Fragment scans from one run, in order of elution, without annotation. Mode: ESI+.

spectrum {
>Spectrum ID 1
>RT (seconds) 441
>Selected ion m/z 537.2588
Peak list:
[119.0853,935]
[120.0639,35]
[120.0885,129]
[123.0553,999]
[124.0568,56]
[129.0547,56]
[133.0658,41]
[135.0809,211]
[184.0725,36]
[281.1386,119]
[415.2121,735]
[416.2212,202]
}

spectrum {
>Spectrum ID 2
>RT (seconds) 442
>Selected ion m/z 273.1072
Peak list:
[119.0866,277]
[126.0104,177]
[131.0022,151]
[135.0798,303]
[139.0327,557]
[148.0369,468]
[167.0252,134]
[169.0525,174]
[178.0592,185]
[206.0677,871]
[207.1517,117]
[215.0722,128]
[215.1171,134]
[221.0315,120]
[236.0882,440]
[245.0976,537]
[254.0994,337]
[273.1098,999]
}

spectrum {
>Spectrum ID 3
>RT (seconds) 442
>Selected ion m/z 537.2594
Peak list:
[104.0624,52]
[111.0456,43]
[119.0856,996]
[120.0872,34]
[123.0201,33]
[123.0551,999]
[124.0584,114]
[135.0783,191]
[147.0470,31]
[184.0735,41]
[281.1375,116]
[342.0169,34]
[415.2117,678]
[416.2130,159]
[417.2185,45]
[434.6835,53]
[437.1858,53]
[537.2621,45]
}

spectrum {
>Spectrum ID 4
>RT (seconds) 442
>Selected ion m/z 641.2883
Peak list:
[119.0861,284]
[153.0332,296]
[166.0423,148]
[233.0699,174]
[292.0696,131]
[299.7178,131]
[300.1019,347]
[303.0837,169]
[414.0187,140]
[434.1863,999]
[434.6898,504]
[435.1934,339]
[437.1491,140]
[437.1864,390]
[438.1936,195]
[514.1330,152]
[547.1075,195]
[596.9133,161]
}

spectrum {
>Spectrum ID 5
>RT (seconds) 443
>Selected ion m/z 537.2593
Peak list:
[107.0838,104]
[119.0861,805]
[123.0547,999]
[124.0594,84]
[126.1050,78]
[133.0694,91]
[133.0986,72]
[135.0822,216]
[185.0124,63]
[242.9962,65]
[272.1831,57]
[281.1394,175]
[299.0085,70]
[383.2178,63]
[415.2113,661]
[416.2137,93]
[417.2177,72]
[453.1545,85]
}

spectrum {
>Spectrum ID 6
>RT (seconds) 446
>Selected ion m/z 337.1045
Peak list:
[123.0489,86]
[148.8979,78]
[149.0084,98]
[157.0863,94]
[169.0123,111]
[205.9426,119]
[221.0278,74]
[245.0014,123]
[247.0505,74]
[261.9979,115]
[266.9659,86]
[273.0090,78]
[278.9826,74]
[281.0241,139]
[285.1447,111]
[316.8621,127]
[335.2145,266]
[337.1081,999]
}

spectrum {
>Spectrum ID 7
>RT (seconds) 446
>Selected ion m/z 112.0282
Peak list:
[84.0069,82]
[88.0213,138]
[89.0254,95]
[97.0156,95]
[100.0137,128]
[106.0093,66]
[109.0199,89]
[112.0268,999]
}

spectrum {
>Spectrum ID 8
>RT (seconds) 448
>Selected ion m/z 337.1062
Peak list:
[137.1358,106]
[149.0091,53]
[162.9239,53]
[236.1378,77]
[237.0267,58]
[249.0052,72]
[251.0514,70]
[251.9671,70]
[269.0829,72]
[270.9388,58]
[273.1136,84]
[289.1335,55]
[297.1448,48]
[310.9708,63]
[317.2058,51]
[319.2909,65]
[335.2161,65]
[337.1097,999]
}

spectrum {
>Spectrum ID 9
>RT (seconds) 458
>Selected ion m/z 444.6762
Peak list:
[129.0659,148]
[136.9371,139]
[137.1367,126]
[147.1169,139]
[161.1523,156]
[171.1158,181]
[207.0433,143]
[210.9734,148]
[246.9907,181]
[258.0056,232]
[275.9964,139]
[294.8659,143]
[360.0120,131]
[368.1465,177]
[372.8270,135]
[393.6648,169]
[422.1665,143]
[444.6763,999]
}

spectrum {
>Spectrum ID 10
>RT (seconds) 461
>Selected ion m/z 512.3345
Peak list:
[83.0840,69]
[98.9870,71]
[104.1047,170]
[184.0738,556]
[240.1001,85]
[243.0690,73]
[288.0304,62]
[301.9335,83]
[346.0495,64]
[364.0531,62]
[386.9413,96]
[423.2703,87]
[436.1896,90]
[452.0235,76]
[457.2249,122]
[469.9499,76]
[500.0306,73]
[512.3412,999]
}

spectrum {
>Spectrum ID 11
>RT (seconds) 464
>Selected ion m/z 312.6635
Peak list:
[88.0746,338]
[149.0568,602]
[170.9981,353]
[184.0723,999]
[192.9536,397]
[216.9766,411]
[223.0570,294]
[228.9874,500]
[239.0466,426]
[240.0968,455]
[245.0250,382]
[259.0203,309]
[273.0111,735]
[275.7339,676]
[276.1538,779]
[278.1490,455]
[285.3573,588]
[312.6657,779]
}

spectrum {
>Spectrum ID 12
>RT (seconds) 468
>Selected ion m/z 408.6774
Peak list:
[122.0271,65]
[136.9283,119]
[160.0300,68]
[165.0903,73]
[182.0284,80]
[210.9660,106]
[233.1940,65]
[242.0135,68]
[254.2158,68]
[305.9951,152]
[314.0273,109]
[332.0026,92]
[335.1548,104]
[398.7086,94]
[399.6714,189]
[399.7750,87]
[402.0861,85]
[408.6770,999]
}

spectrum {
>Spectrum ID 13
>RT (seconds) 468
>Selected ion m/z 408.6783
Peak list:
[136.9305,76]
[146.0810,69]
[150.0395,69]
[190.9642,67]
[196.0086,74]
[228.9803,110]
[239.9935,81]
[241.0046,86]
[258.0130,72]
[266.9906,79]
[268.9686,67]
[287.0295,67]
[308.6797,91]
[347.0678,76]
[375.6682,67]
[399.6726,148]
[400.6681,69]
[408.6801,999]
}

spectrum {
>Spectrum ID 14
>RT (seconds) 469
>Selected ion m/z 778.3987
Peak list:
[134.0602,71]
[140.0697,68]
[152.0721,86]
[184.0723,66]
[220.0366,60]
[294.0799,86]
[313.2744,648]
[314.2775,117]
[514.2939,69]
[515.3024,83]
[532.3032,619]
[533.2972,140]
[562.3176,137]
[563.3295,77]
[580.3279,101]
[742.3753,55]
[760.3990,154]
[778.3990,999]
}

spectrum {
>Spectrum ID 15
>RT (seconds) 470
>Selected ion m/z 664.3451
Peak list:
[122.0591,124]
[152.0766,128]
[188.0919,159]
[189.1034,77]
[203.1768,101]
[206.1043,153]
[294.0787,96]
[361.2733,396]
[362.2812,193]
[388.8911,84]
[562.2977,199]
[580.2977,155]
[628.3387,90]
[629.3339,94]
[646.3441,264]
[651.0887,75]
[662.3196,119]
[664.3524,999]
}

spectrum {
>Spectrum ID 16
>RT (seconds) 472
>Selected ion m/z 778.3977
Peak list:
[122.0579,99]
[184.0736,249]
[202.0272,91]
[220.0359,134]
[268.0105,94]
[278.9417,88]
[313.2786,999]
[504.3470,110]
[514.2866,129]
[532.3073,536]
[533.3120,102]
[597.2612,94]
[647.8915,102]
[742.3710,104]
[760.3993,147]
[761.3905,142]
[776.5924,91]
[778.4016,667]
}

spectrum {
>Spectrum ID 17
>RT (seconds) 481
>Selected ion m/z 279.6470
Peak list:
[81.0680,284]
[104.1085,498]
[112.9920,156]
[118.9176,267]
[131.0003,230]
[136.9301,378]
[154.9425,448]
[158.0446,160]
[162.9467,169]
[167.0218,177]
[180.9564,304]
[184.0724,999]
[189.1669,156]
[198.9641,169]
[210.9723,140]
[220.9825,152]
[240.0979,292]
[250.0985,140]
}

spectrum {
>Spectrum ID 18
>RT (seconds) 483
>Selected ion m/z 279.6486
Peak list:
[86.0983,103]
[104.1069,314]
[112.9900,186]
[118.9181,142]
[124.9985,167]
[167.0424,326]
[169.1636,106]
[172.9476,92]
[180.9570,125]
[184.0738,999]
[198.9705,248]
[210.9737,147]
[216.9791,259]
[224.0936,89]
[240.0332,89]
[240.0945,147]
[271.1388,86]
[273.0071,109]
}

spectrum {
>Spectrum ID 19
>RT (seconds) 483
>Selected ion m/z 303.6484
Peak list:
[86.0982,188]
[104.1111,188]
[118.9210,154]
[119.0883,92]
[124.9998,87]
[154.9442,154]
[168.9894,89]
[172.9522,102]
[181.1075,104]
[184.0732,999]
[185.0760,114]
[198.2271,97]
[198.9679,235]
[216.9769,109]
[228.9771,119]
[240.0978,392]
[258.0477,92]
[274.1153,166]
}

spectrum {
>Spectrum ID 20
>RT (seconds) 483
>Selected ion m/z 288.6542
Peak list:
[104.1071,672]
[105.0507,377]
[119.0842,377]
[131.0051,819]
[155.0368,393]
[158.0243,410]
[162.9506,377]
[174.9626,393]
[180.9593,737]
[184.0743,966]
[198.9757,491]
[204.9567,393]
[224.1096,524]
[238.0069,508]
[240.0997,999]
[251.1423,491]
[252.9641,393]
[272.0353,410]
}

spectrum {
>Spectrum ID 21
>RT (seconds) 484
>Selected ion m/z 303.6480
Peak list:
[81.0715,171]
[95.0471,164]
[98.1000,202]
[104.1069,607]
[118.9202,202]
[125.1345,177]
[154.9390,443]
[166.0643,164]
[168.0500,190]
[181.0290,285]
[184.0685,999]
[200.0422,196]
[216.9853,259]
[228.0767,221]
[228.9772,190]
[240.0939,253]
[270.0410,228]
[274.0991,215]
}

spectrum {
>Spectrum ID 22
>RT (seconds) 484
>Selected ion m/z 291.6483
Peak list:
[104.1058,800]
[105.1101,171]
[112.9905,219]
[139.1147,233]
[149.0031,185]
[151.0932,205]
[154.9459,410]
[177.0060,171]
[184.0745,999]
[185.0731,287]
[210.9750,198]
[220.0945,233]
[228.9845,226]
[240.1017,527]
[252.0052,280]
[255.0438,185]
[277.1162,246]
[283.1450,684]
}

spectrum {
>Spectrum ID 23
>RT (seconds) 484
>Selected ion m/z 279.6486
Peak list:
[104.1052,999]
[109.1030,136]
[112.9902,282]
[116.9840,157]
[135.9142,190]
[167.0230,136]
[181.0250,206]
[184.0737,847]
[198.9639,434]
[216.9725,195]
[219.0545,141]
[240.0914,179]
[248.9140,239]
[253.2289,174]
[255.0672,190]
[260.1624,141]
[263.1382,190]
[263.9180,147]
}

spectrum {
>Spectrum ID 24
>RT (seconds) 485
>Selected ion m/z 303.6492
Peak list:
[79.0538,232]
[86.0978,333]
[104.1057,643]
[107.0871,217]
[124.9999,480]
[126.0012,271]
[162.9456,472]
[177.1618,248]
[184.0771,999]
[198.0520,279]
[208.0117,217]
[223.0922,232]
[224.1042,380]
[229.0289,256]
[243.2880,217]
[257.9922,232]
[292.0220,232]
[302.1185,380]
}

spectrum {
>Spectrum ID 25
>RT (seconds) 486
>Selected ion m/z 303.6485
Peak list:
[77.0365,365]
[86.0882,523]
[112.9907,555]
[119.0843,396]
[128.0645,365]
[133.1035,460]
[160.0479,365]
[161.1340,333]
[183.0691,349]
[184.0711,999]
[185.0750,460]
[193.0414,380]
[240.0119,729]
[240.1086,793]
[242.0822,523]
[275.1349,476]
[280.1461,349]
[284.3002,507]
}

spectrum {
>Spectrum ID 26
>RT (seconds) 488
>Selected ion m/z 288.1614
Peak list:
[136.9314,358]
[149.0117,247]
[154.9365,376]
[155.0228,321]
[172.9572,348]
[184.0747,550]
[216.0697,385]
[216.9751,293]
[228.9828,247]
[240.0989,999]
[269.9697,284]
[271.1817,348]
[272.2078,293]
[276.7431,257]
[276.8072,458]
[278.1538,504]
[286.1559,275]
[286.2604,275]
}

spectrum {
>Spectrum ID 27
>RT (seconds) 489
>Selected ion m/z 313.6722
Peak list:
[85.0991,124]
[95.0845,234]
[97.9897,158]
[125.0003,363]
[149.0652,359]
[167.0252,153]
[184.0700,330]
[198.9705,215]
[229.0894,167]
[240.0985,659]
[241.1018,124]
[274.2862,139]
[286.1629,153]
[289.8662,124]
[296.3018,220]
[309.2010,167]
[312.0897,239]
[313.6740,999]
}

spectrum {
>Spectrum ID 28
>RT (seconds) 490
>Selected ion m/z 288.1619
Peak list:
[115.0265,154]
[118.9213,136]
[124.9960,123]
[180.9544,136]
[184.0758,999]
[185.0867,204]
[190.9712,185]
[215.0254,142]
[227.1247,142]
[232.9937,185]
[240.1039,481]
[252.0404,136]
[267.8629,166]
[268.1490,234]
[279.1270,179]
[279.7776,160]
[286.1640,148]
[286.3105,247]
}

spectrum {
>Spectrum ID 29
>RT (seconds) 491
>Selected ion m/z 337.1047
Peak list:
[98.9879,59]
[119.0853,65]
[134.9996,67]
[144.9595,65]
[165.1269,54]
[210.9750,73]
[238.0836,65]
[256.1163,105]
[275.0484,43]
[289.1037,62]
[293.9895,54]
[297.8616,43]
[301.1574,73]
[319.2871,46]
[321.1472,102]
[324.0135,57]
[335.2702,167]
[337.1053,999]
}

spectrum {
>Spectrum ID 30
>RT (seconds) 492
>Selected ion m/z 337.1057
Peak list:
[134.0167,69]
[135.1202,75]
[151.0975,77]
[154.9986,51]
[174.0573,75]
[184.9872,83]
[230.9500,69]
[240.1057,45]
[262.9211,56]
[275.1651,75]
[277.2152,69]
[285.0097,53]
[289.0108,53]
[313.2047,51]
[319.2904,51]
[331.2058,64]
[335.2494,96]
[337.1016,999]
}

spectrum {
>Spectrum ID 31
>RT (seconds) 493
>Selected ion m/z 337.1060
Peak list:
[136.9314,61]
[157.0279,61]
[167.7927,108]
[184.0758,72]
[190.9637,75]
[195.0103,91]
[214.9884,66]
[238.9063,61]
[265.0222,105]
[280.2696,119]
[303.2679,66]
[309.1404,89]
[313.2210,108]
[324.9926,66]
[327.6693,97]
[331.1968,61]
[335.2144,86]
[337.1011,999]
}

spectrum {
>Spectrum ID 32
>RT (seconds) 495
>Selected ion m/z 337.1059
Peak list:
[125.0116,94]
[131.0000,62]
[136.9285,71]
[148.0362,65]
[175.0711,62]
[184.0806,82]
[202.1100,54]
[248.1444,68]
[249.1806,79]
[298.9820,40]
[300.0100,57]
[301.1691,51]
[301.2474,40]
[314.0794,122]
[315.6643,91]
[331.7826,102]
[335.2085,105]
[337.1049,999]
}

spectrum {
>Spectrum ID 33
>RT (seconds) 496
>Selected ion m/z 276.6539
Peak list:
[94.9373,524]
[149.0106,600]
[155.9502,524]
[158.0372,649]
[180.9560,899]
[184.0702,999]
[187.9194,600]
[216.9842,899]
[226.9378,524]
[228.9848,600]
[232.9548,774]
[240.1014,824]
[246.9876,849]
[253.0665,500]
[257.9884,524]
[259.1504,799]
[270.7577,600]
[272.0692,824]
}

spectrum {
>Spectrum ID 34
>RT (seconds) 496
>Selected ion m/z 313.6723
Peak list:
[104.1082,172]
[131.0067,166]
[136.9313,99]
[149.0642,211]
[167.0258,104]
[184.0727,557]
[192.9550,138]
[212.2398,185]
[228.9798,174]
[256.0106,99]
[276.6986,117]
[277.1509,393]
[286.1585,138]
[293.1520,161]
[295.0453,109]
[297.1660,221]
[298.1658,96]
[313.6739,999]
}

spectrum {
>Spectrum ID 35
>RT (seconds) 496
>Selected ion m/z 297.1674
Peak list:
[86.0593,322]
[95.0819,733]
[104.1086,333]
[109.0985,655]
[180.9594,466]
[184.0704,843]
[223.9886,333]
[236.9865,344]
[240.1002,389]
[252.9520,355]
[256.0081,999]
[258.0063,411]
[267.7817,389]
[270.9491,355]
[276.8884,411]
[285.1476,788]
[286.1599,500]
[294.1554,766]
}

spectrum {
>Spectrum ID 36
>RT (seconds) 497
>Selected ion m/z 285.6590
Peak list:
[104.1065,249]
[130.9993,115]
[136.9303,160]
[154.9420,155]
[180.9576,178]
[184.0545,178]
[184.0681,155]
[185.0835,115]
[196.9677,133]
[210.9655,133]
[228.9773,191]
[240.0964,138]
[257.1714,146]
[258.0434,169]
[268.1589,271]
[273.0065,155]
[276.8156,218]
[277.1549,999]
}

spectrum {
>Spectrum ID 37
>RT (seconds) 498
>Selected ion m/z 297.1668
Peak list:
[82.0724,204]
[85.0999,267]
[86.9296,225]
[105.0719,197]
[123.1139,197]
[145.0987,225]
[153.0230,204]
[159.1381,274]
[162.8990,211]
[178.0365,211]
[184.0775,999]
[196.9288,302]
[240.1038,274]
[241.1001,204]
[267.8597,267]
[277.1259,359]
[278.1232,331]
[286.1620,267]
}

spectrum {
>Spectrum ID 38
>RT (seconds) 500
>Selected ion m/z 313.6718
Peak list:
[85.1024,92]
[131.0012,118]
[160.9600,92]
[163.0173,73]
[167.0218,130]
[184.0738,389]
[198.9661,154]
[228.9782,90]
[240.0945,109]
[255.9977,145]
[259.1456,75]
[268.1214,73]
[273.2171,83]
[277.1574,293]
[286.1594,357]
[297.1644,75]
[303.9597,90]
[313.6716,999]
}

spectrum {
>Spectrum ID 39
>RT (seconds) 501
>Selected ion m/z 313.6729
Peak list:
[87.0256,121]
[104.1072,199]
[131.0001,140]
[149.0114,281]
[149.0591,308]
[154.9412,137]
[158.0374,137]
[159.0491,152]
[184.0742,484]
[221.0303,140]
[268.1491,125]
[273.0063,156]
[276.8329,137]
[277.1523,402]
[287.1447,152]
[295.1577,129]
[299.2082,125]
[313.6701,999]
}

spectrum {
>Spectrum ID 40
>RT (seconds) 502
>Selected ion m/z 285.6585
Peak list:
[95.0826,400]
[104.1070,699]
[115.0348,559]
[118.9212,340]
[131.0025,979]
[141.1257,460]
[152.0381,460]
[161.0114,480]
[167.0395,380]
[198.9610,519]
[214.0774,420]
[243.1229,879]
[259.1270,420]
[263.0096,460]
[268.1472,999]
[276.8713,639]
[277.1632,839]
[279.8568,480]
}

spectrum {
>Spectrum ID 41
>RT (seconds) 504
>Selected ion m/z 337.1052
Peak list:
[131.0052,82]
[159.0873,146]
[192.1601,95]
[193.9649,85]
[196.9134,65]
[199.0525,102]
[219.0049,85]
[231.9888,37]
[236.0362,58]
[242.9077,68]
[265.1355,112]
[270.0826,51]
[278.9494,95]
[311.9896,82]
[317.2977,85]
[334.0252,92]
[335.2298,48]
[337.1052,999]
}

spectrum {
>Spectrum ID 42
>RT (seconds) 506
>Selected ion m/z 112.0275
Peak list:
[81.0101,86]
[84.0135,159]
[88.0062,180]
[88.0391,78]
[93.0152,162]
[94.0216,75]
[96.8719,75]
[97.0092,861]
[98.0078,259]
[99.0225,183]
[101.0144,102]
[106.0145,797]
[107.0110,269]
[108.0140,105]
[109.0181,283]
[109.9960,78]
[110.0141,108]
[112.0268,999]
}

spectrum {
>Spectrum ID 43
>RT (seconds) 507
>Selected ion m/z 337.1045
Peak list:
[85.0983,84]
[89.0618,65]
[133.0790,71]
[167.0202,81]
[176.9558,114]
[195.0166,65]
[209.1162,91]
[211.0244,65]
[223.0499,68]
[232.9302,71]
[246.9469,62]
[293.1785,88]
[308.9744,71]
[328.0583,78]
[331.2240,88]
[335.2122,75]
[335.2360,110]
[337.1059,999]
}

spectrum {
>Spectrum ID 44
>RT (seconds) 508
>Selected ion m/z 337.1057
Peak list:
[89.0575,67]
[125.0214,70]
[127.0407,67]
[131.0108,109]
[141.0253,100]
[184.0755,95]
[201.8710,89]
[213.9954,81]
[247.2404,61]
[249.0227,56]
[263.0773,84]
[264.1782,59]
[268.9125,78]
[299.1211,87]
[299.2969,81]
[317.1743,114]
[335.2108,56]
[337.1068,999]
}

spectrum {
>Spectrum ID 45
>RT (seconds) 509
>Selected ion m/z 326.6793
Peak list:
[109.1017,107]
[121.1055,146]
[125.0038,221]
[136.9298,194]
[139.0284,118]
[158.0393,146]
[161.1867,182]
[167.0480,197]
[180.9593,146]
[184.0741,770]
[228.9773,146]
[244.0311,118]
[258.0349,134]
[280.9125,229]
[281.1539,324]
[281.2631,107]
[288.7888,111]
[290.1639,999]
}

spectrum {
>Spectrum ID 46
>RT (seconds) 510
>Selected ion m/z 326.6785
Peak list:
[104.1078,116]
[133.9289,91]
[134.0679,102]
[180.9576,116]
[184.0726,221]
[190.9607,96]
[198.9683,127]
[228.9780,133]
[240.0991,133]
[280.8959,82]
[281.1599,161]
[290.1598,999]
[292.1569,76]
[301.1658,201]
[301.6721,159]
[303.1605,74]
[304.9120,88]
[326.6765,309]
}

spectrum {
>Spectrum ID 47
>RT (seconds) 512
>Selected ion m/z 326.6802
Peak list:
[83.0839,187]
[97.1035,395]
[104.1079,243]
[131.0551,194]
[149.0065,222]
[152.8454,270]
[162.9429,187]
[167.0214,173]
[167.0460,416]
[184.0708,603]
[192.8918,361]
[192.9553,375]
[240.1005,500]
[281.1542,381]
[285.9912,298]
[290.1314,347]
[290.1660,999]
[301.1800,243]
}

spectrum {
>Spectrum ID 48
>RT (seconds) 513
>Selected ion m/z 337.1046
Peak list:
[109.0798,75]
[128.9518,105]
[131.0886,78]
[168.0648,108]
[187.1093,173]
[196.0423,81]
[210.9722,88]
[221.0273,88]
[224.1063,112]
[245.0912,132]
[265.0847,98]
[274.9565,95]
[277.1729,75]
[279.1184,108]
[289.1430,132]
[296.9756,91]
[335.0803,78]
[337.1022,999]
}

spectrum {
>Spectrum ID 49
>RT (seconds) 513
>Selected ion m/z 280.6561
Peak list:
[104.1043,246]
[105.1122,260]
[124.9996,345]
[166.9853,190]
[167.0452,387]
[180.9558,211]
[184.0743,999]
[191.0686,211]
[216.9785,528]
[228.9803,324]
[239.0026,253]
[242.2890,295]
[243.8028,218]
[251.1194,232]
[272.1462,232]
[274.1318,218]
[275.1313,281]
[279.0999,232]
}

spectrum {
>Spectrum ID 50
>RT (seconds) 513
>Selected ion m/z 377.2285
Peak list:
[102.0622,36]
[125.0022,35]
[162.0430,35]
[184.0729,502]
[185.0742,85]
[191.0349,31]
[206.0052,39]
[207.0285,35]
[210.1464,42]
[212.1105,32]
[241.9639,29]
[263.9612,31]
[272.9501,29]
[290.1585,27]
[345.0586,30]
[368.7178,40]
[369.2177,40]
[377.2293,999]
}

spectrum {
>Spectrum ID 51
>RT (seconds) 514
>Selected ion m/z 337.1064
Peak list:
[82.9419,60]
[83.0840,87]
[133.0630,83]
[159.1171,75]
[164.9947,75]
[200.9648,87]
[204.9476,117]
[225.2281,90]
[263.0016,98]
[282.8931,109]
[289.1697,181]
[290.1508,94]
[296.0610,106]
[299.3116,79]
[304.3029,121]
[319.2018,75]
[329.1884,128]
[337.1052,999]
}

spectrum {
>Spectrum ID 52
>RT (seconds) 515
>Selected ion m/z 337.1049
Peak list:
[135.0049,66]
[141.1651,127]
[179.0696,75]
[195.0668,58]
[203.0452,75]
[219.2217,33]
[223.9922,39]
[240.0021,64]
[263.0770,47]
[266.2696,44]
[280.0925,69]
[307.0229,69]
[312.9356,80]
[316.0253,58]
[321.0282,61]
[335.2173,64]
[337.1056,999]
}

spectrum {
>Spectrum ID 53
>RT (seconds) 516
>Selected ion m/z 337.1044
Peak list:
[125.0203,68]
[129.9968,108]
[140.9987,68]
[149.0095,54]
[166.0329,79]
[180.0327,68]
[222.9968,62]
[223.0461,65]
[247.9961,79]
[263.1047,68]
[289.0919,122]
[295.1388,82]
[295.9428,74]
[297.1138,57]
[312.0375,93]
[335.1802,93]
[335.3181,91]
[337.1060,999]
}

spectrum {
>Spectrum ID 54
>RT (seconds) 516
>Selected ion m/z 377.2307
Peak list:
[87.1007,81]
[113.1323,84]
[132.0120,72]
[159.9707,75]
[177.1636,96]
[184.0487,81]
[184.0760,584]
[185.0824,63]
[210.1496,72]
[211.1477,75]
[222.9004,78]
[249.1086,81]
[253.2610,75]
[290.1471,84]
[313.2800,144]
[347.1367,123]
[375.0392,75]
[377.2296,999]
}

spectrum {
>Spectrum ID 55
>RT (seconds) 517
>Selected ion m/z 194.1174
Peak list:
[100.9916,98]
[135.0363,84]
[147.0350,202]
[157.0127,231]
[164.0511,98]
[164.9835,93]
[165.9934,128]
[166.9848,123]
[170.9877,108]
[190.0489,93]
[194.1148,999]
}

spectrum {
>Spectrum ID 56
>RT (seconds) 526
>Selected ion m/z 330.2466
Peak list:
[79.0544,40]
[81.0338,40]
[81.0678,38]
[86.9892,107]
[97.0982,81]
[115.0574,107]
[136.9375,40]
[179.0251,46]
[207.2141,47]
[226.2519,348]
[269.2126,56]
[284.2509,68]
[285.2405,46]
[286.2375,38]
[302.9284,41]
[312.0655,60]
[313.2162,107]
[330.2479,999]
}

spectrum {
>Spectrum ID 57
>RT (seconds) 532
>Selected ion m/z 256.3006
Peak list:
[75.0166,342]
[117.9609,302]
[123.1139,263]
[125.0020,381]
[131.0036,999]
[148.9680,460]
[166.0150,237]
[167.0248,342]
[180.0786,184]
[184.9870,342]
[207.0027,197]
[237.2209,316]
[240.2734,316]
}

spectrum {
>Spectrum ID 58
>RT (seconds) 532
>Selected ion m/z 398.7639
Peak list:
[86.0946,220]
[135.0810,227]
[149.0058,106]
[159.0494,128]
[184.0733,146]
[208.1069,110]
[263.1357,168]
[281.0798,128]
[319.1968,135]
[331.2176,322]
[336.7379,132]
[337.2029,999]
[338.2039,194]
[339.2165,209]
[340.2270,124]
[357.2365,143]
[369.3654,106]
[398.7634,380]
}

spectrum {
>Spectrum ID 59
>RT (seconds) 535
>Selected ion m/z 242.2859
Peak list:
[85.1014,34]
[121.1023,39]
[132.9642,45]
[202.0091,32]
[210.1564,77]
[219.0940,47]
[226.0141,45]
[242.2871,999]
}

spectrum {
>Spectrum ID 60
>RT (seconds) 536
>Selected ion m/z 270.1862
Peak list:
[134.1011,120]
[139.9856,113]
[144.0777,110]
[172.1175,188]
[177.0107,301]
[177.9939,103]
[184.1106,89]
[193.9338,103]
[195.0165,135]
[212.1453,337]
[213.1422,92]
[214.1625,999]
[215.1130,99]
[215.1608,241]
[228.0424,99]
[228.2306,191]
[242.9208,120]
[248.9877,96]
}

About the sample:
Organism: Mus musculus
Acquired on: Bruker impact HD (Q-TOF)
Sample: time: embryonic day 17.5; material: fetal liver
Project: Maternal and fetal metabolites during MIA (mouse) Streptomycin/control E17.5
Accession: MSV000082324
